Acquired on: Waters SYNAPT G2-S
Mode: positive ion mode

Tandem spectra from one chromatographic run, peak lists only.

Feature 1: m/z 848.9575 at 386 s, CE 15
#1 846.6488 | 685
#2 841.1409 | 615
#3 829.3273 | 1000
#4 823.5186 | 845
#5 794.9660 | 840
#6 778.6169 | 720
#7 770.4869 | 965
#8 758.6554 | 575
#9 724.9849 | 970
#10 650.1841 | 855

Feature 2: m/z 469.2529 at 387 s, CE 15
#1 469.2531 | 717
#2 368.7581 | 130
#3 366.4326 | 390
#4 358.7717 | 132
#5 351.1900 | 225
#6 247.1409 | 148
#7 247.1314 | 166
#8 159.1181 | 188
#9 158.8912 | 313
#10 155.1484 | 1000

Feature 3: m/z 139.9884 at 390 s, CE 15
#1 133.0641 | 667
#2 115.0531 | 1000
#3 100.9590 | 428

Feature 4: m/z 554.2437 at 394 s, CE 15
#1 554.2421 | 1000
#2 537.2369 | 161
#3 536.2313 | 380
#4 520.2281 | 72
#5 519.2266 | 201
#6 518.2210 | 503
#7 501.2164 | 94
#8 500.2124 | 328
#9 488.2135 | 75
#10 476.2122 | 52

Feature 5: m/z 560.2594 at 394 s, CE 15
#1 560.2596 | 1000
#2 535.1794 | 5
#3 520.2220 | 6
#4 519.2265 | 12
#5 518.2207 | 44

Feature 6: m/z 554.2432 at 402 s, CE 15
#1 554.2426 | 1000
#2 537.2336 | 69
#3 536.2327 | 290
#4 520.2326 | 31
#5 519.2280 | 95
#6 519.2185 | 32
#7 518.2229 | 365
#8 513.3169 | 52
#9 500.2116 | 166
#10 349.2930 | 31

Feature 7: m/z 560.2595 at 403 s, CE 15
#1 560.2598 | 1000
#2 542.2547 | 7
#3 542.2404 | 7
#4 534.1992 | 6
#5 519.2253 | 13
#6 518.2221 | 37

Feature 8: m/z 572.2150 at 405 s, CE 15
#1 572.2170 | 1000
#2 556.2040 | 412
#3 555.2158 | 307
#4 555.1971 | 274
#5 554.2076 | 406
#6 536.1951 | 575
#7 534.2158 | 988
#8 534.1863 | 356
#9 411.3835 | 289
#10 145.1037 | 277

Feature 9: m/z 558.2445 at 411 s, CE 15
#1 558.2446 | 1000
#2 553.5789 | 15
#3 540.2261 | 13
#4 518.2194 | 19
#5 516.2114 | 14
#6 498.1857 | 12
#7 484.2458 | 20
#8 471.2531 | 13
#9 456.7057 | 13
#10 213.1298 | 15

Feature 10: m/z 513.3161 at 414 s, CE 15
#1 513.3162 | 1000
#2 495.3018 | 62
#3 478.2567 | 46
#4 353.2430 | 60
#5 335.2372 | 53
#6 307.2391 | 37
#7 169.1021 | 40
#8 159.1173 | 41
#9 147.1194 | 32
#10 126.0199 | 33

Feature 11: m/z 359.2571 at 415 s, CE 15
#1 255.2069 | 624
#2 214.1237 | 792
#3 206.0754 | 644
#4 174.1392 | 1000
#5 169.0981 | 874
#6 159.1153 | 642
#7 158.0967 | 514
#8 155.0881 | 505
#9 145.1024 | 485
#10 114.9487 | 544

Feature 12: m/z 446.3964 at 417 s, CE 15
#1 446.3990 | 1000
#2 428.3845 | 144
#3 388.2524 | 61
#4 332.1077 | 68
#5 262.2159 | 89
#6 240.2293 | 99
#7 197.0794 | 63
#8 177.1312 | 66
#9 159.1145 | 85
#10 128.0631 | 83

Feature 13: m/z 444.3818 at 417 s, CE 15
#1 444.3812 | 1000
#2 432.5268 | 87
#3 405.2078 | 80
#4 389.1454 | 79
#5 339.3981 | 116
#6 262.2143 | 127
#7 240.2285 | 136
#8 222.2229 | 88
#9 159.1171 | 76
#10 145.1043 | 91

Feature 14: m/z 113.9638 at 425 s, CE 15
#1 110.8928 | 1000
#2 74.0703 | 826

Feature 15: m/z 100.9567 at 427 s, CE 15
#1 80.8038 | 1000

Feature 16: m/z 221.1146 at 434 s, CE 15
#1 221.1149 | 1000
#2 179.0816 | 750
#3 128.1497 | 671
#4 128.1298 | 646
#5 97.9552 | 740
#6 90.0294 | 620
#7 83.0490 | 582
#8 56.0580 | 676
#9 54.0746 | 860
#10 50.8972 | 550

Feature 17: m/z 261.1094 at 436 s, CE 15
#1 211.1414 | 785
#2 205.1030 | 707
#3 181.1005 | 701
#4 178.0767 | 766
#5 168.0900 | 757
#6 165.0449 | 748
#7 161.1330 | 772
#8 155.0845 | 720
#9 142.0761 | 935
#10 133.1010 | 1000

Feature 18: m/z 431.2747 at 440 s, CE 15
#1 431.2755 | 1000
#2 389.2281 | 464
#3 333.8435 | 629
#4 304.0917 | 522
#5 271.2037 | 561
#6 243.1339 | 513
#7 171.1169 | 929
#8 163.0060 | 600
#9 145.0998 | 561
#10 144.0913 | 493

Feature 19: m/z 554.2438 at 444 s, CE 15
#1 554.2435 | 1000
#2 538.2260 | 29
#3 537.2367 | 118
#4 536.2327 | 348
#5 519.2311 | 31
#6 518.2216 | 208
#7 512.3067 | 50
#8 502.2048 | 27
#9 501.2137 | 135
#10 500.2115 | 443

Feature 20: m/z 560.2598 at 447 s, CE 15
#1 560.2598 | 1000
#2 554.2472 | 8
#3 554.2372 | 8
#4 544.1812 | 10
#5 543.2531 | 9
#6 542.2467 | 31
#7 519.2225 | 8
#8 518.2263 | 8
#9 500.2090 | 6
#10 131.9379 | 7

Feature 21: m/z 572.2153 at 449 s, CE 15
#1 572.2199 | 901
#2 555.2063 | 434
#3 554.2031 | 708
#4 536.1938 | 356
#5 535.1923 | 362
#6 519.1818 | 411
#7 518.1891 | 722
#8 517.1945 | 448
#9 517.1852 | 1000
#10 227.8810 | 326

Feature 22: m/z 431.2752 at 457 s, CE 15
#1 431.2746 | 1000
#2 331.1205 | 6
#3 279.1563 | 8
#4 206.1167 | 8
#5 193.1186 | 6
#6 164.0697 | 19
#7 144.0848 | 9
#8 136.0769 | 6
#9 133.0638 | 6
#10 128.0631 | 6

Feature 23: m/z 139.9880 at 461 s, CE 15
#1 125.0370 | 83
#2 115.0549 | 515
#3 102.9561 | 218
#4 100.9560 | 463
#5 99.9590 | 121
#6 98.9614 | 511
#7 80.0568 | 157
#8 65.0712 | 1000

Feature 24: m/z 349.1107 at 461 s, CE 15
#1 349.1071 | 113
#2 285.0501 | 152
#3 279.9129 | 119
#4 202.0564 | 286
#5 201.0486 | 87
#6 187.8279 | 1000
#7 158.0829 | 118
#8 157.1003 | 104
#9 147.0821 | 95
#10 59.0304 | 93

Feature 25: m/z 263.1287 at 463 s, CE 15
#1 263.1284 | 1000
#2 249.1082 | 81
#3 248.1041 | 325
#4 247.0978 | 368
#5 235.1100 | 24
#6 158.8502 | 20
#7 131.0595 | 55
#8 107.0727 | 22
#9 106.0660 | 19
#10 104.0482 | 26

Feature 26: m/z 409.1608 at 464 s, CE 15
#1 409.1602 | 1000
#2 394.1134 | 7
#3 390.3192 | 6
#4 330.7615 | 7
#5 289.1050 | 6
#6 190.1701 | 14
#7 128.0645 | 8
#8 109.9111 | 7
#9 96.0893 | 7
#10 93.0700 | 6

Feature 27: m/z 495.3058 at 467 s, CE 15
#1 495.3077 | 1000
#2 469.1224 | 38
#3 395.4541 | 84
#4 337.2493 | 34
#5 245.0178 | 42
#6 173.1319 | 36
#7 126.0232 | 60
#8 83.1168 | 36
#9 83.0750 | 32
#10 56.9798 | 44

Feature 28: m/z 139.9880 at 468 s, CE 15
#1 128.0647 | 525
#2 115.9231 | 441
#3 102.9537 | 179
#4 98.9649 | 201
#5 98.9607 | 1000
#6 60.9875 | 499

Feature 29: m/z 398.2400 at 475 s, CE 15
#1 398.2400 | 1000

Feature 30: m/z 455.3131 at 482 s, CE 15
#1 413.0588 | 527
#2 333.2275 | 716
#3 276.1284 | 875
#4 191.1480 | 488
#5 165.0487 | 960
#6 159.1187 | 543
#7 157.1007 | 905
#8 145.1013 | 716
#9 133.1014 | 779
#10 119.0868 | 1000
